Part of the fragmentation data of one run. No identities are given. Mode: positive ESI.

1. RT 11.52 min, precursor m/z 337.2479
      peak         mz  intensity
================================
         1   337.2492        100
         2   254.2566          8
         3   335.2322          8
         4   220.0059          7
         5   195.1472          6
         6    95.0900          6
         7   160.9485          6
         8   195.1218          6
         9   321.3089          6
        10   258.8574          6
        11   318.2045          6
        12   211.0359          5
        13   109.1001          5
        14   319.1969          5

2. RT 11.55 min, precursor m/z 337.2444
      peak         mz  intensity
================================
         1   337.2474        100
         2    93.0677         13
         3   128.1066         12
         4   169.1261          8
         5   303.1761          7
         6   185.1900          7
         7   329.2375          7
         8   171.1341          6
         9   233.2043          6
        10    97.0979          6
        11   304.3054          6
        12   134.0919          6
        13   321.3164          6
        14   122.1008          5

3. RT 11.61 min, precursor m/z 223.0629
      peak         mz  intensity
================================
         1   223.0604        100
         2   196.9741         52
         3    91.0555         29
         4   190.9998         22
         5   207.0345         15
         6   206.0477         15
         7    93.0643         14
         8   135.0458         12
         9   136.0408         12
        10   208.0289         11
        11   214.9841          7

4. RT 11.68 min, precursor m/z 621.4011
      peak         mz  intensity
================================
         1   621.4007        100
         2   453.2126         34
         3   149.1314          8
         4   454.2159          7
         5   117.0902          2
         6   619.3862          2
         7    89.0585          2
         8   133.0856          2
         9   150.1361          2
        10   189.1612          2
        11   455.2136          2
        12   619.4230          2
        13   371.2297          1
        14    93.0688          1

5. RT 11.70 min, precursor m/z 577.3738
      peak         mz  intensity
================================
         1   577.3744        100
         2   409.1852         42
         3   410.1888          8
         4   149.1310          5
         5    93.0694          4
         6   575.3595          2
         7   147.1174          2
         8   575.4153          2
         9   411.1888          2
        10   107.0833          1
        11   327.2011          1

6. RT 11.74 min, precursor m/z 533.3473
      peak         mz  intensity
================================
         1   533.3469        100
         2   365.1584         63
         3   366.1620         12
         4   149.1303          9
         5   531.3804          7
         6    93.0692          5
         7   367.1593          3
         8   282.2748          2

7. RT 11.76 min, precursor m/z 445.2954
      peak         mz  intensity
================================
         1   445.2953        100
         2   149.1313         25
         3   277.1073         17
         4    93.0688         14
         5   443.3309         11
         6   107.0834          5
         7   150.1362          4
         8   278.1111          4
         9   121.0972          3
        10   117.0912          3
        11   147.1156          3
        12    81.0684          3
        13   295.2127          2
        14   189.1673          2

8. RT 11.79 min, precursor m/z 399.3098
      peak         mz  intensity
================================
         1   149.1314        100
         2   399.3072         46
         3    93.0691         41
         4   117.0891         13
         5   150.1341         12
         6   233.0830         10
         7   147.1146          9
         8   107.0836          8
         9   175.1292          4
        10    94.0734          4
        11   101.0978          4
        12   397.2542          3
        13    83.0840          3
        14    95.0850          3

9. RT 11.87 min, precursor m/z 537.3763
      peak         mz  intensity
================================
         1   537.3760        100
         2   282.2795         40
         3   281.2948         20
         4   299.3035         17
         5   283.2810         14
         6   187.1235         11
         7   535.3622          5
         8   369.3211          4
         9   255.2303          4
        10   534.3531          3
        11   113.1316          3
        12   366.1647          3
        13   369.2019          3
        14   173.1106          3

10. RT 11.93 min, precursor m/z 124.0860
      peak         mz  intensity
================================
         1   124.0863        100
         2   122.0815         17

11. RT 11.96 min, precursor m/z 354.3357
      peak         mz  intensity
================================
         1   336.3262        100
         2    97.1009         99
         3    83.0850         68
         4   319.3002         60
         5    95.0851         60
         6   354.3310         57
         7   109.0996         50
         8   320.3040         44
         9   301.2878         42
        10   123.1161         40
        11   335.2985         37
        12   337.3113         37
        13   338.3165         34
        14    81.0686         34

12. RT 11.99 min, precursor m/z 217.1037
      peak         mz  intensity
================================
         1   217.1012        100
         2   136.0404         13
         3   198.1857          7
         4   174.1835          5

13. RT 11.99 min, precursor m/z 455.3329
      peak         mz  intensity
================================
         1   455.3316        100
         2   149.0567          5
         3   187.0350          4
         4   191.1791          3
         5   453.2950          3
         6   102.0684          3
         7   277.9257          3
         8   174.0989          3
         9   132.0401          3
        10   117.0875          3
        11   167.0252          3
        12   323.9218          3
        13   438.3375          2
        14   277.2902          2

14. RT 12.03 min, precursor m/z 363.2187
      peak         mz  intensity
================================
         1   227.0226        100
         2   363.2193         93
         3   211.0265         64
         4   228.9998         38
         5   213.0032         34
         6   197.0109         32
         7   247.0119         27
         8   281.1066         22
         9   194.9972         17
        10   228.0237         16
        11   231.0176         15
        12   214.0088         14
        13   169.0368         13
        14   178.9951         12

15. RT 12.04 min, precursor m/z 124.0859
      peak         mz  intensity
================================
         1   124.0843        100
         2   123.0878         13
         3   124.0468          6
         4   123.9605          4

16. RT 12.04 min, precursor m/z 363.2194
      peak         mz  intensity
================================
         1   227.0211        100
         2   363.2184         89
         3   211.0269         79
         4   213.0049         39
         5   229.0018         33
         6   197.0113         32
         7   228.0213         27
         8   247.0081         27
         9   281.1066         25
        10   231.0123         19
        11   195.9932         12
        12   214.0061         10
        13   212.0275         10
        14   248.0126         10

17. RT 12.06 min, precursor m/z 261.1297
      peak         mz  intensity
================================
         1   261.1312        100
         2    99.0173         10
         3   259.2806          8
         4   256.8888          7
         5   148.0906          4
         6   259.1196          4

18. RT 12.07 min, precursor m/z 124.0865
      peak         mz  intensity
================================
         1   124.0866        100
         2    83.0585          5

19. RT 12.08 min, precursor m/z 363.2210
      peak         mz  intensity
================================
         1   211.0263        100
         2   227.0221         93
         3   247.0128         51
         4   213.0088         40
         5   228.9993         23
         6   255.2674         23
         7   228.0272         22
         8   230.0036         21
         9   119.0886         20
        10   361.2202         20
        11   132.9676         20
        12   209.0200         20
        13   210.9963         19
        14   133.0844         19

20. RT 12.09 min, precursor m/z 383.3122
      peak         mz  intensity
================================
         1   383.3096        100
         2   145.0752         20
         3   165.1066         20
         4   238.0475         16
         5   115.0495         13
         6   142.1236         13
         7   261.1159         13
         8   329.3191         13
         9    83.0857         12
        10   220.1740         12
        11   124.1098         11
        12   129.0514         11
        13   121.0793         11
        14   303.2798         10

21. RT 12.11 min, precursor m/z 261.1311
      peak         mz  intensity
================================
         1   261.1283        100
         2   174.0896         12
         3   259.0951         10
         4   163.0946          9
         5   233.9455          7
         6   163.1370          6
         7   229.9992          6
         8   182.0696          6

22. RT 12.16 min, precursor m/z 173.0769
      peak         mz  intensity
================================
         1   173.0764        100
         2   173.1033         23
         3   173.0526         10
         4   172.1133          8
         5   172.9143          6

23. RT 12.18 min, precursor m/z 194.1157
      peak         mz  intensity
================================
         1   194.1167        100
         2   135.0417         63
         3   133.0868         16
         4   122.0583         15
         5    89.0585         12
         6   170.9766         12
         7   172.9760         11

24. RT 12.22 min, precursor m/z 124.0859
      peak         mz  intensity
================================
         1   124.0853        100
         2    83.0593         10
         3   119.9727          5

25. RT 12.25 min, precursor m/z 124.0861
      peak         mz  intensity
================================
         1   124.0872        100
         2    79.0524          7

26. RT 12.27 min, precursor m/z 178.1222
      peak         mz  intensity
================================
         1   178.1208        100
         2   119.0493         56
         3    91.0552         31
         4   169.0366         18

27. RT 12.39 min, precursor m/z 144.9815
      peak         mz  intensity
================================
         1   121.9655        100
         2   144.9792         78
         3   131.9581         15
         4   107.0582         10
         5   123.9615          8
         6   122.0124          4

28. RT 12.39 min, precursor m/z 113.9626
      peak         mz  intensity
================================
         1   113.9612        100
         2   102.0115         85
         3   111.0009         40
         4   103.0073         35
         5   108.9576         33

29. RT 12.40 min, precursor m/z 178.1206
      peak         mz  intensity
================================
         1   178.1232        100
         2   136.0647         12
         3   114.9686         10
         4   119.0468         10
         5   121.0741         10
         6    91.0536          9
         7   120.0512          9

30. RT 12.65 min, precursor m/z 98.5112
      peak         mz  intensity
================================
         1    96.0092        100
         2    87.0038         73
         3    86.0054         10
         4    90.9461          5
         5    96.9158          4
         6    89.9402          4
         7    95.0118          3

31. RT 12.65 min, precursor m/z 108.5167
      peak         mz  intensity
================================
         1    96.0100        100
         2    87.0029         40
         3    86.0054         19
         4    85.0063         14
         5    97.0078         11
         6   106.0111         11

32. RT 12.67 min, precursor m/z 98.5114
      peak         mz  intensity
================================
         1    96.0088        100
         2    87.0043         58
         3    97.0089         19
         4    78.0030          3

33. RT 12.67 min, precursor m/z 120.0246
      peak         mz  intensity
================================
         1    97.0114        100
         2   106.0169         98
         3   112.9582         91
         4    85.0060         84
         5   105.0127         84
         6    96.9983         82
         7   118.0842         78
         8    77.9323         76
         9    97.9514         73
        10   109.9595         73
        11    92.0483         64
        12    91.9615         58
        13    96.9396         58
        14   113.9535         53

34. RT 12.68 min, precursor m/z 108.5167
      peak         mz  intensity
================================
         1    96.0084        100
         2   106.0157         67
         3   107.0117         37
         4    87.0039         31
         5    98.0106         31
         6    97.0079         23
         7    86.0084         21
         8    99.9508         21
         9   100.0126         18
        10    88.9527         16
        11    97.9503         14
        12   105.0105         13
        13    95.0106         12
        14    90.9479          8

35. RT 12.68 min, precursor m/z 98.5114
      peak         mz  intensity
================================
         1    96.0088        100
         2    97.0091         68
         3    87.0034         31
         4    88.9557          6
         5    90.9458          5
         6    88.0069          3
         7    74.9377          3

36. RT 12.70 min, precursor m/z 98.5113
      peak         mz  intensity
================================
         1    96.0091        100
         2    87.0041         61
         3    97.0092         43
         4    90.9462          8
         5    88.0062          8
         6    95.0122          7
         7    86.0060          6
         8    74.9374          4
         9    92.9472          4
        10    77.9969          4
        11    90.9110          4

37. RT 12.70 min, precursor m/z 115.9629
      peak         mz  intensity
================================
         1   115.9629        100
         2    74.9366         75
         3    92.9474         67
         4   110.9572         35
         5    92.0008         13
         6   101.0039          8
         7   102.9433          6
         8   102.0028          4
         9   102.0159          3
        10   104.9836          3
        11    90.9489          3
        12    91.9633          3
        13   104.9380          2

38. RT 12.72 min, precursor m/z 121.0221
      peak         mz  intensity
================================
         1    98.0096        100
         2   106.0133         95
         3    97.0084         77
         4   107.0107         64
         5    78.9299         62
         6   118.9705         52
         7   114.9513         49
         8   114.9790         49
         9   116.9724         48
        10    98.9412         40
        11    96.9432         39
        12    86.0061         38
        13   116.9547         28
        14    83.0462         26

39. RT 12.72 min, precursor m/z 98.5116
      peak         mz  intensity
================================
         1    96.0086        100
         2    97.0092         92
         3    87.0038         45
         4    88.0034         10
         5    95.0116          8
         6    86.9829          4
         7    88.0248          4

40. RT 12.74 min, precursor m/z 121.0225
      peak         mz  intensity
================================
         1    96.9400        100
         2    97.0090         77
         3   116.9737         72
         4   106.0160         61
         5   114.9495         52
         6    89.0010         43
         7   115.9656         41
         8    88.0049         39
         9    83.0460         37
        10   115.9418         35
        11    94.9458         34
        12    90.9603         33
        13   118.0214         29
        14    78.9310         28

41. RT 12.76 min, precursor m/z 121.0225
      peak         mz  intensity
================================
         1    78.9284        100
         2   106.0124        100
         3    97.0088         85
         4   114.9492         82
         5    80.9300         71
         6   115.9597         63
         7    97.0348         49
         8   116.9722         46
         9    79.0560         44
        10   111.0198         44
        11   115.0171         44
        12    99.0083         43
        13   116.9864         42
        14    96.9383         38

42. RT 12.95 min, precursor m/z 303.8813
      peak         mz  intensity
================================
         1   226.8953        100
         2   215.9026         53
         3   251.8794         46
         4   280.8658         43
         5   253.8800         42
         6   281.8757         36
         7   198.8961         33
         8   298.8784         32
         9   208.8844         30
        10   276.8925         29
        11   190.8741         23
        12   255.9159         21
        13   254.8833         21
        14   197.8897         20

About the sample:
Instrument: maXis
Run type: blank
Data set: AMG 500 09202016
MassIVE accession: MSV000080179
